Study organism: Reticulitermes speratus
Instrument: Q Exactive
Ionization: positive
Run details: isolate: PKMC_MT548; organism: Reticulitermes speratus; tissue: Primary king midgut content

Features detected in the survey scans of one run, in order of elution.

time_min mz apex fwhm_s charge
32.32 310.9774 2.6e4 9 -
32.32 403.0016 2.2e4 53 -
32.35 647.4650 2.6e4 11 -
32.35 653.4158 2.4e4 51 -
32.38 626.5351 4.6e4 19 1
32.38 472.4364 2.8e4 38 -
32.38 235.1904 2.5e4 67 -
32.42 754.5358 5.8e4 24 1
32.42 770.5107 3.0e4 24 -
32.42 330.9770 2.4e4 14 -
32.45 697.5256 4.9e4 19 -
32.45 510.4885 4.2e4 7 -
32.45 479.3500 3.7e4 12 1
32.45 306.8940 2.5e4 67 -
32.45 316.9858 2.4e4 14 -
32.48 683.4892 7.5e4 14 -
32.48 872.6832 5.5e4 12 1
32.48 458.4206 4.7e4 16 -
32.48 463.3760 4.6e4 10 -
32.48 796.6302 2.5e4 14 -
32.51 441.3940 4.0e4 18 -
32.51 689.4976 3.6e4 22 -
32.51 304.1957 2.6e4 37 -
32.53 854.5758 8.0e4 14 1
32.53 859.5303 3.1e4 6 -
32.53 729.5913 2.3e4 12 -
32.56 515.1793 2.7e4 190 -
32.56 226.1590 2.2e4 70 -
32.59 690.5071 8.1e4 12 -
32.59 304.2627 4.6e4 18 -
32.59 684.4919 2.7e4 26 -
32.59 828.5162 2.5e4 38 -
32.59 323.9573 2.5e4 19 -
32.59 806.5697 2.4e4 15 -
32.59 834.2401 2.2e4 28 -
32.59 652.5512 2.2e4 21 -
32.62 658.5098 3.4e4 71 -
32.65 277.9099 2.4e4 114 -
32.67 726.5883 5.6e4 10 1
32.70 447.3963 6.8e4 107 -
32.70 304.2298 5.4e4 36 -
32.70 411.3622 4.3e4 11 -
32.70 274.2739 3.5e4 42 -
32.70 348.0710 2.4e4 25 -
32.70 271.2267 2.2e4 14 -
32.73 700.5731 8.7e4 13 1
32.73 738.5283 5.0e4 10 -
32.73 305.2153 2.6e4 21 -
32.76 722.5566 6.0e4 17 -
32.76 898.6983 4.7e4 13 -
32.76 785.5893 4.3e4 15 -
32.76 702.5369 2.9e4 47 -
32.76 336.8435 2.2e4 39 -
32.80 360.9904 7.9e4 13 -
32.80 907.5284 5.0e4 8 -
32.80 512.3310 2.8e4 47 -
32.80 798.6454 2.5e4 11 -
32.80 222.1700 2.1e4 114 -
32.83 863.5649 8.4e4 12 1
32.83 603.5356 6.0e4 10 1
32.83 338.8423 2.4e4 75 -
32.83 355.2843 2.4e4 47 -
32.86 705.5911 7.1e4 23 1
32.86 413.3782 6.3e4 13 -
32.86 423.7766 4.0e4 19 -
32.86 730.5837 3.2e4 12 -
32.86 304.3035 2.9e4 65 -
32.89 464.4228 5.3e4 50 -
32.89 534.4886 2.5e4 9 -
32.89 739.5727 2.2e4 20 -
32.92 544.4577 6.6e4 15 1
32.92 697.5269 3.0e4 13 -
32.92 960.5953 2.5e4 41 -
32.92 326.8869 2.1e4 9 -
32.95 828.6566 6.9e4 15 1
32.95 350.0602 2.5e4 55 -
32.95 763.5329 2.5e4 23 -
32.98 281.0999 3.0e4 25 -
32.98 379.0976 2.8e4 141 -
33.00 712.4897 4.0e4 13 1
33.00 687.2018 2.6e4 48 -
33.00 227.0161 2.2e4 50 -
33.04 378.9778 7.0e4 8 -
33.04 242.0349 6.9e4 8 -
33.04 638.6091 6.1e4 10 1
33.04 262.0686 3.7e4 12 -
33.04 304.2624 3.4e4 17 -
33.04 241.2036 3.4e4 45 -
33.04 740.4646 2.9e4 108 -
33.04 555.3542 2.5e4 14 -
33.04 458.4206 2.4e4 15 -
33.04 230.2478 2.3e4 30 -
33.04 369.1254 2.2e4 15 -
33.08 925.5190 8.5e4 12 1
33.08 766.5594 4.7e4 10 -
33.08 762.5292 4.5e4 45 -
33.08 322.8682 3.7e4 82 -
33.08 364.9864 3.2e4 80 -
33.08 848.5399 3.0e4 18 -
33.08 842.5222 2.6e4 16 -
33.08 947.5044 2.6e4 9 -
33.11 740.5481 7.5e4 8 -
33.11 346.0264 2.3e4 20 -
33.11 401.7638 2.2e4 20 -
33.14 868.5924 6.0e4 20 1
33.14 742.5389 4.9e4 14 -
33.14 873.5476 3.7e4 32 -
33.14 323.9316 2.4e4 45 -
33.17 923.5033 7.1e4 10 1
33.17 768.5524 6.0e4 16 1
33.17 740.5219 5.0e4 8 -
33.17 939.4774 3.8e4 10 -
33.17 318.2276 2.6e4 79 -
33.17 638.2706 2.5e4 16 -
33.17 274.9751 2.3e4 23 -
33.21 907.5287 5.6e4 12 1
33.21 335.2218 3.4e4 16 -
33.21 304.1920 2.9e4 79 -
33.21 239.1430 2.3e4 109 -
33.25 854.6727 3.8e4 12 -
33.25 345.1310 2.8e4 126 -
33.25 262.1652 2.3e4 71 -
33.28 512.5043 4.1e4 8 -
33.28 485.3523 2.4e4 18 -
33.28 239.1641 2.2e4 65 -
33.28 226.9514 2.2e4 22 -
33.28 373.9630 2.1e4 80 -
33.31 682.5625 7.7e4 8 -
33.31 660.5533 6.9e4 26 -
33.31 999.2913 6.6e4 14 1
33.34 554.5147 7.2e4 12 -
33.34 998.2910 5.9e4 8 -
33.34 446.2913 4.8e4 35 -
33.34 273.1849 2.9e4 97 -
33.34 790.5890 2.7e4 16 -
33.34 345.0182 2.6e4 52 -
33.34 592.4707 2.6e4 8 -
33.34 676.2983 2.5e4 43 -
33.34 354.1155 2.4e4 12 -
33.34 255.9440 2.3e4 89 -
33.37 754.4792 6.0e4 27 -
33.37 273.0620 2.6e4 55 -
33.37 304.3074 2.6e4 31 -
33.41 681.5317 4.1e4 20 -
33.41 313.1434 3.3e4 39 -
33.41 290.9126 3.2e4 99 -
33.41 836.6008 3.2e4 22 -
33.41 452.3220 2.8e4 147 -
33.41 834.2405 2.7e4 35 -
33.41 337.1965 2.4e4 97 -
33.41 251.1640 2.2e4 41 -
33.41 238.9072 2.2e4 92 -
33.44 874.5546 8.9e4 18 1
33.44 585.3553 8.4e4 10 -
33.44 647.5492 8.1e4 22 -
33.44 810.5265 7.6e4 46 -
33.44 304.2665 7.0e4 102 -
33.44 890.5301 6.6e4 10 1
33.44 944.5644 6.5e4 12 -
33.44 884.5111 5.0e4 10 1
33.44 922.4683 4.4e4 8 -
33.44 569.3812 3.3e4 8 -
33.47 906.4957 6.1e4 10 1
33.47 411.7698 5.6e4 16 2
33.47 943.5601 5.6e4 12 -
33.47 228.9786 3.3e4 101 -
33.47 936.5257 3.2e4 10 -
33.47 293.8840 3.1e4 79 -
33.47 828.5143 2.7e4 49 -
33.47 249.1848 2.2e4 45 -
33.51 476.3067 2.6e4 51 -
33.51 534.3442 2.4e4 21 -
33.51 237.1120 2.4e4 94 -
33.54 790.5507 3.8e4 54 -
33.54 755.4815 2.3e4 22 -
33.54 267.1855 2.2e4 18 -
33.54 395.0713 2.1e4 29 -
33.58 705.5552 5.3e4 14 -
33.58 714.5884 3.1e4 9 -
33.61 458.4208 2.9e4 17 -
33.61 241.1223 2.3e4 9 -
33.64 708.5772 5.0e4 9 -
33.64 328.0114 2.8e4 86 -
33.64 235.1903 2.4e4 46 -
33.67 735.5738 4.8e4 19 -
33.67 811.5305 3.5e4 41 -
33.67 812.5412 3.3e4 20 -
33.67 796.5845 2.8e4 18 -
33.70 570.5095 3.6e4 9 -
33.70 350.8923 2.6e4 17 -
33.70 762.5282 2.3e4 22 -
33.73 592.4706 5.1e4 11 -
33.73 576.4966 4.3e4 24 -
33.73 733.5234 2.8e4 13 -
33.73 577.5001 2.8e4 12 -
33.73 262.1653 2.7e4 82 -
33.73 350.0602 2.5e4 35 -
33.76 674.5722 6.0e4 8 -
33.76 712.5448 5.1e4 20 -
33.76 719.6066 3.5e4 23 -
